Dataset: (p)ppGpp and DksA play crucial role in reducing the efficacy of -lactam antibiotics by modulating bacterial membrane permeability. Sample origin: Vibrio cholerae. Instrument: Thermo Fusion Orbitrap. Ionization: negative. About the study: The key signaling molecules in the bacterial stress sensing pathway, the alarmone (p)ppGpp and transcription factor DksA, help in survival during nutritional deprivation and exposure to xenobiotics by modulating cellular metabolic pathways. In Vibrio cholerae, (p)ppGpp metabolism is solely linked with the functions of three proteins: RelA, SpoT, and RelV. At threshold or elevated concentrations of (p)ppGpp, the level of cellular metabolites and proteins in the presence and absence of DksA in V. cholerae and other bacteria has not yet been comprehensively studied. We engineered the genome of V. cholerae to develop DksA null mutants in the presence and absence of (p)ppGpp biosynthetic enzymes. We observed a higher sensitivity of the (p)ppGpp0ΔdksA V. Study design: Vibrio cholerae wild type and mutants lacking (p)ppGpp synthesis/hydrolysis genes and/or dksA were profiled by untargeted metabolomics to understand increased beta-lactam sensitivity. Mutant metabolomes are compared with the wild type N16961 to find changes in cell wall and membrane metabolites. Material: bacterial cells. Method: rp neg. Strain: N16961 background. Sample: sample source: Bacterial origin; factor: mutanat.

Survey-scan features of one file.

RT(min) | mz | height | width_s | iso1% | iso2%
10.99 | 784.5119 | 3.0e4 | 19 | 43 | -
10.99 | 606.4144 | 1.8e4 | 7 | - | -
10.99 | 785.4586 | 9.8e3 | 16 | - | -
10.99 | 752.4913 | 7.8e3 | 12 | - | -
10.99 | 551.0327 | 7.7e3 | 44 | - | -
10.99 | 344.9792 | 7.6e3 | 101 | - | -
10.99 | 194.9243 | 7.2e3 | 56 | - | -
10.99 | 447.0077 | 6.9e3 | 19 | - | -
10.99 | 633.0356 | 6.6e3 | 30 | - | -
10.99 | 388.9856 | 6.6e3 | 30 | - | -
10.99 | 497.0239 | 6.4e3 | 51 | - | -
10.99 | 579.0080 | 6.3e3 | 12 | - | -
10.99 | 329.0039 | 6.2e3 | 30 | - | -
10.99 | 137.0355 | 6.2e3 | 18 | - | -
10.99 | 499.0026 | 6.2e3 | 39 | - | -
10.99 | 157.0505 | 5.8e3 | 48 | - | -
10.99 | 113.0018 | 5.5e3 | 35 | - | -
10.99 | 360.9915 | 5.2e3 | 21 | - | -
10.99 | 533.0420 | 5.1e3 | 41 | - | -
10.99 | 497.0046 | 5.1e3 | 16 | - | -
11.01 | 321.2206 | 2.0e4 | 7 | - | -
11.01 | 810.5274 | 1.4e4 | 32 | - | -
11.01 | 337.0295 | 1.4e4 | 96 | - | -
11.01 | 535.0012 | 6.3e3 | 18 | - | -
11.01 | 348.9928 | 6.1e3 | 23 | - | -
11.01 | 207.1027 | 6.0e3 | 46 | - | -
11.01 | 411.0077 | 5.6e3 | 23 | - | -
11.07 | 529.3053 | 3.9e4 | 7 | - | -
11.07 | 325.2534 | 2.2e4 | 16 | - | -
11.07 | 800.4549 | 1.1e4 | 18 | - | -
11.07 | 986.6533 | 5.0e3 | 12 | - | -
11.10 | 326.7509 | 2.3e4 | 19 | - | -
11.10 | 323.6292 | 2.2e4 | 19 | - | -
11.10 | 573.3316 | 1.9e4 | 7 | - | -
11.10 | 317.0232 | 6.4e3 | 46 | - | -
11.10 | 295.1374 | 5.1e3 | 16 | - | -
11.10 | 324.6256 | 5.0e3 | 10 | - | -
11.13 | 325.2588 | 3.3e4 | 14 | - | -
11.13 | 325.2392 | 2.6e4 | 14 | - | -
11.13 | 325.1296 | 2.2e4 | 14 | 24 | -
11.13 | 505.3325 | 8.0e3 | 7 | - | -
11.13 | 155.8655 | 6.9e3 | 21 | - | -
11.13 | 439.1648 | 6.7e3 | 9 | - | -
11.13 | 164.9272 | 4.8e3 | 9 | - | -
11.13 | 117.9247 | 4.6e3 | 12 | - | -
11.16 | 461.1591 | 3.3e4 | 14 | 24 | -
11.16 | 328.1922 | 2.2e4 | 17 | - | -
11.16 | 410.1620 | 1.8e4 | 16 | - | -
11.16 | 341.1794 | 1.6e4 | 16 | - | -
11.16 | 383.1428 | 1.5e4 | 14 | - | -
11.16 | 153.8684 | 1.4e4 | 14 | - | -
11.16 | 673.3582 | 1.0e4 | 9 | - | -
11.16 | 81.4214 | 9.9e3 | 10 | - | -
11.16 | 455.1421 | 9.7e3 | 12 | - | -
11.16 | 758.4969 | 7.5e3 | 10 | - | -
11.16 | 410.2355 | 6.6e3 | 9 | - | -
11.16 | 325.5279 | 5.8e3 | 9 | - | -
11.16 | 651.3762 | 5.4e3 | 7 | - | -
11.16 | 327.7608 | 5.3e3 | 10 | - | -
11.16 | 216.9931 | 4.2e3 | 9 | - | -
11.19 | 325.1115 | 3.4e4 | 17 | 21 | -
11.19 | 325.2464 | 9.1e3 | 12 | - | -
11.19 | 643.4345 | 7.4e3 | 37 | - | -
11.19 | 246.9812 | 6.3e3 | 39 | - | -
11.19 | 819.4125 | 5.1e3 | 21 | - | -
11.22 | 325.1151 | 3.4e4 | 10 | 21 | -
11.22 | 369.2201 | 3.4e4 | 9 | - | -
11.22 | 326.7461 | 2.0e4 | 14 | - | -
11.22 | 323.6341 | 2.0e4 | 14 | - | -
11.22 | 351.0089 | 1.3e4 | 96 | - | -
11.22 | 449.0059 | 6.2e3 | 43 | - | -
11.22 | 99.0086 | 5.7e3 | 11 | - | -
11.25 | 129.9362 | 1.5e4 | 55 | - | -
11.28 | 218.9885 | 1.1e4 | 28 | - | -
11.28 | 335.0140 | 1.1e4 | 41 | - | -
11.28 | 144.0665 | 5.5e3 | 19 | - | -
11.28 | 723.4987 | 4.8e3 | 28 | - | -
11.31 | 368.9996 | 1.3e4 | 71 | - | -
11.31 | 702.4332 | 1.2e4 | 12 | 45 | -
11.31 | 286.9964 | 1.2e4 | 74 | - | -
11.31 | 850.4832 | 8.9e3 | 14 | - | -
11.31 | 777.5039 | 8.7e3 | 16 | - | -
11.31 | 334.9936 | 8.6e3 | 37 | - | -
11.31 | 704.4876 | 7.8e3 | 36 | - | -
11.31 | 229.1082 | 7.6e3 | 56 | - | -
11.31 | 186.9987 | 7.0e3 | 90 | - | -
11.31 | 431.0158 | 6.0e3 | 29 | - | -
11.31 | 583.0020 | 5.9e3 | 53 | - | -
11.31 | 316.9867 | 5.5e3 | 17 | - | -
11.31 | 401.0419 | 5.3e3 | 36 | - | -
11.31 | 283.1375 | 4.9e3 | 11 | - | -
11.31 | 575.0154 | 4.6e3 | 12 | - | -
11.34 | 435.2106 | 1.7e4 | 9 | - | -
11.34 | 212.9956 | 1.2e4 | 83 | - | -
11.34 | 501.0356 | 1.1e4 | 24 | - | -
11.34 | 304.9868 | 9.9e3 | 55 | - | -
11.34 | 233.0044 | 9.8e3 | 103 | - | -
11.34 | 415.0011 | 9.0e3 | 37 | - | -
11.34 | 205.0093 | 8.6e3 | 23 | - | -
11.34 | 350.9886 | 8.6e3 | 99 | - | -
